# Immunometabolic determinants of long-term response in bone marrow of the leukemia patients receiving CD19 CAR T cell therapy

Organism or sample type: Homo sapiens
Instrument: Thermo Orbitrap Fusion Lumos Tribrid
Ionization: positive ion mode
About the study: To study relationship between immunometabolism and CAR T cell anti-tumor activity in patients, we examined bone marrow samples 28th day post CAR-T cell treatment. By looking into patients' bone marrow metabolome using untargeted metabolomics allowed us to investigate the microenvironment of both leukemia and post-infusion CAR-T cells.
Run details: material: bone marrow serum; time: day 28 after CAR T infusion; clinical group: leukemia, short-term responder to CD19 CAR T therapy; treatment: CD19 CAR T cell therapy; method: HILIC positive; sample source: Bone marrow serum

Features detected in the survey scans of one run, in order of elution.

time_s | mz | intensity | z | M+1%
3 | 271.0142 | 8.6e5 | - | -
3 | 209.1536 | 8.0e5 | - | -
3 | 311.1855 | 7.9e5 | - | -
3 | 102.1277 | 7.6e5 | - | -
3 | 97.0396 | 5.9e5 | - | -
3 | 222.1126 | 5.6e5 | - | -
3 | 128.1070 | 5.2e5 | - | -
3 | 95.0855 | 5.0e5 | - | -
3 | 198.1852 | 4.9e5 | - | -
3 | 208.1696 | 4.9e5 | - | -
3 | 121.0648 | 4.8e5 | - | -
3 | 109.1012 | 4.8e5 | - | -
3 | 228.0198 | 4.6e5 | - | -
3 | 172.1332 | 4.5e5 | - | -
3 | 148.0968 | 4.4e5 | - | -
3 | 248.1282 | 4.2e5 | - | -
3 | 362.1573 | 4.2e5 | - | -
3 | 267.0836 | 4.1e5 | - | -
3 | 173.1325 | 4.1e5 | - | -
3 | 97.0648 | 3.9e5 | - | -
3 | 149.0597 | 3.8e5 | - | -
3 | 147.0553 | 3.6e5 | - | -
3 | 125.0709 | 3.5e5 | - | -
3 | 338.1575 | 3.3e5 | - | -
3 | 170.1175 | 3.2e5 | - | -
3 | 81.0699 | 3.2e5 | - | -
3 | 212.1645 | 3.2e5 | - | -
3 | 294.2065 | 3.0e5 | - | -
3 | 191.1431 | 2.8e5 | - | -
3 | 152.0706 | 2.6e5 | - | -
3 | 107.0855 | 2.6e5 | - | -
3 | 346.2769 | 2.5e5 | - | -
3 | 163.1481 | 2.4e5 | - | -
3 | 130.0862 | 2.3e5 | - | -
3 | 198.1488 | 2.2e5 | - | -
3 | 371.3154 | 2.2e5 | - | -
3 | 153.0911 | 2.2e5 | - | -
3 | 209.1171 | 2.2e5 | - | -
3 | 109.0648 | 2.2e5 | - | -
3 | 121.1012 | 2.1e5 | - | -
3 | 234.1490 | 2.1e5 | - | -
3 | 250.1784 | 2.0e5 | - | -
3 | 227.2007 | 2.0e5 | - | -
3 | 230.1751 | 2.0e5 | - | -
3 | 105.0699 | 1.9e5 | - | -
3 | 270.2426 | 1.9e5 | - | -
3 | 332.1492 | 1.9e5 | - | -
3 | 169.0858 | 1.8e5 | - | -
3 | 295.1903 | 1.7e5 | - | -
3 | 218.1540 | 2.6e5 | - | -
3 | 128.0706 | 2.3e5 | - | -
3 | 211.1692 | 2.1e5 | - | -
3 | 265.1564 | 2.1e5 | - | -
3 | 242.2116 | 1.7e5 | - | -
4 | 214.9875 | 2.8e5 | - | -
4 | 92.0369 | 2.7e5 | - | -
5 | 112.0757 | 5.0e5 | - | -
5 | 350.1576 | 4.2e5 | - | -
5 | 537.1912 | 2.6e5 | 1 | 50
5 | 228.2324 | 2.2e5 | - | -
5 | 142.1227 | 1.9e5 | - | -
5 | 199.0012 | 4.4e5 | - | -
5 | 178.2893 | 3.8e5 | - | -
5 | 232.9982 | 3.7e5 | - | -
5 | 296.1317 | 1.8e5 | - | -
5 | 381.1710 | 1.8e5 | - | -
7 | 74.0964 | 1.4e6 | - | -
8 | 114.0913 | 1.2e6 | - | -
8 | 219.0571 | 2.6e5 | - | -
9 | 312.1150 | 3.9e5 | - | -
10 | 106.0862 | 2.6e5 | - | -
10 | 178.2866 | 2.5e5 | - | -
10 | 111.0553 | 2.1e5 | - | -
11 | 461.2068 | 1.7e5 | - | -
12 | 211.9932 | 3.6e5 | 1 | 19
12 | 83.0604 | 1.9e6 | - | -
13 | 200.9966 | 1.9e5 | - | -
14 | 533.2546 | 8.3e5 | - | -
15 | 239.1489 | 5.6e5 | - | -
15 | 203.0620 | 4.3e5 | - | -
15 | 80.1310 | 4.2e5 | - | -
15 | 274.2740 | 1.8e5 | - | -
16 | 396.1990 | 1.8e5 | - | -
18 | 126.1364 | 6.7e5 | - | -
19 | 264.1728 | 5.3e5 | - | -
19 | 171.1492 | 3.8e5 | - | -
19 | 264.1809 | 1.8e5 | - | -
21 | 114.0913 | 1.1e6 | - | -
21 | 363.1802 | 1.8e5 | - | -
22 | 258.2065 | 3.2e5 | - | -
22 | 186.9953 | 2.1e5 | - | -
22 | 277.1546 | 1.8e5 | - | -
22 | 165.9829 | 1.8e5 | - | -
23 | 264.1429 | 4.7e5 | - | -
25 | 83.0604 | 1.9e6 | - | -
25 | 485.2572 | 1.8e5 | - | -
26 | 356.1680 | 4.2e5 | - | -
26 | 328.1098 | 2.5e5 | 1 | 28
27 | 210.0091 | 3.0e5 | - | -
27 | 250.1439 | 1.7e5 | - | -
28 | 83.0604 | 1.9e6 | - | -
28 | 262.1441 | 7.2e5 | - | -
28 | 279.0934 | 4.6e5 | - | -
28 | 178.2878 | 2.1e5 | - | -
29 | 532.2513 | 2.1e6 | - | -
29 | 114.0913 | 1.2e6 | - | -
29 | 289.2569 | 3.5e5 | - | -
29 | 229.0038 | 1.5e6 | - | -
29 | 118.0862 | 2.2e5 | - | -
31 | 280.1365 | 6.9e5 | - | -
31 | 264.1381 | 2.1e5 | - | -
32 | 83.0603 | 1.8e6 | - | -
32 | 308.2797 | 2.4e5 | - | -
33 | 265.1563 | 2.2e5 | - | -
34 | 179.1179 | 1.9e5 | - | -
34 | 261.1601 | 3.7e5 | - | -
35 | 150.0994 | 2.1e5 | - | -
36 | 74.0964 | 1.5e6 | - | -
37 | 124.0869 | 1.5e6 | - | -
37 | 208.9986 | 2.2e5 | - | -
38 | 251.1853 | 2.3e5 | - | -
38 | 250.0253 | 3.6e5 | - | -
39 | 195.1226 | 1.3e6 | - | -
39 | 380.1678 | 5.8e5 | - | -
39 | 230.0040 | 2.0e5 | - | -
40 | 104.9923 | 5.7e5 | - | -
40 | 104.1070 | 5.2e5 | - | -
40 | 217.1047 | 4.7e5 | - | -
40 | 158.9640 | 3.3e5 | - | -
40 | 186.9947 | 3.0e5 | - | -
40 | 247.1668 | 2.3e5 | - | -
41 | 287.1101 | 2.0e5 | - | -
42 | 230.1401 | 3.1e5 | - | -
42 | 178.2908 | 2.1e5 | - | -
42 | 137.0709 | 1.9e5 | - | -
43 | 534.9975 | 9.4e5 | - | -
43 | 81.0447 | 9.1e5 | - | -
43 | 238.1439 | 6.1e5 | - | -
43 | 113.0709 | 5.4e5 | - | -
43 | 435.0040 | 3.7e5 | - | -
43 | 95.0604 | 2.9e5 | - | -
43 | 335.0107 | 1.6e6 | - | -
43 | 88.0757 | 3.3e5 | - | -
43 | 339.9657 | 2.4e5 | - | -
44 | 256.3000 | 2.6e5 | - | -
44 | 156.1383 | 2.4e5 | - | -
44 | 130.1590 | 3.9e5 | - | -
44 | 395.2063 | 2.8e5 | - | -
44 | 207.1240 | 2.7e5 | - | -
45 | 266.1654 | 9.1e5 | - | -
45 | 379.1936 | 6.5e5 | - | -
45 | 220.1333 | 5.9e5 | - | -
45 | 166.0975 | 4.5e5 | - | -
45 | 147.0805 | 3.8e5 | - | -
45 | 300.2018 | 1.8e5 | - | -
46 | 74.0964 | 1.6e6 | - | -
46 | 114.0913 | 1.2e6 | - | -
46 | 429.3725 | 7.9e5 | 1 | 40
46 | 511.3446 | 6.8e5 | - | -
46 | 181.0860 | 5.1e5 | - | -
46 | 247.0272 | 3.5e5 | - | -
46 | 261.0430 | 3.3e5 | - | -
46 | 417.3724 | 2.1e5 | - | -
46 | 491.2842 | 1.8e5 | - | -
46 | 191.0703 | 2.8e5 | - | -
47 | 203.0009 | 1.8e6 | - | -
47 | 271.0271 | 8.2e5 | - | -
47 | 123.0440 | 6.0e5 | - | -
47 | 301.0379 | 3.6e5 | - | -
47 | 425.0177 | 3.6e5 | - | -
47 | 135.0440 | 3.3e5 | - | -
47 | 141.0546 | 2.6e5 | - | -
47 | 247.0884 | 2.2e5 | - | -
47 | 439.0693 | 2.1e5 | - | -
47 | 264.1380 | 2.1e5 | - | -
47 | 473.1224 | 1.7e5 | - | -
47 | 139.1230 | 6.0e5 | - | -
47 | 412.1788 | 4.0e5 | - | -
47 | 408.1477 | 3.6e5 | - | -
47 | 305.2688 | 2.6e5 | - | -
47 | 152.0706 | 2.4e5 | - | -
47 | 219.1017 | 2.3e5 | - | -
47 | 275.0221 | 2.2e5 | - | -
47 | 229.0862 | 1.7e5 | - | -
48 | 74.0964 | 1.5e6 | - | -
48 | 153.0546 | 3.0e5 | - | -
48 | 186.9950 | 2.9e5 | - | -
48 | 224.0225 | 2.6e5 | - | -
48 | 127.0389 | 2.2e5 | - | -
48 | 222.0432 | 2.0e5 | - | -
48 | 250.0381 | 1.8e5 | - | -
49 | 205.0860 | 1.2e6 | - | -
49 | 315.2319 | 9.7e5 | - | -
49 | 208.0275 | 7.0e5 | - | -
49 | 264.1762 | 5.3e5 | 1 | 21
49 | 232.0640 | 4.8e5 | - | -
49 | 352.0850 | 4.4e5 | - | -
49 | 242.0143 | 3.9e5 | - | -
49 | 395.1890 | 2.5e5 | - | -
49 | 225.0541 | 2.4e5 | - | -
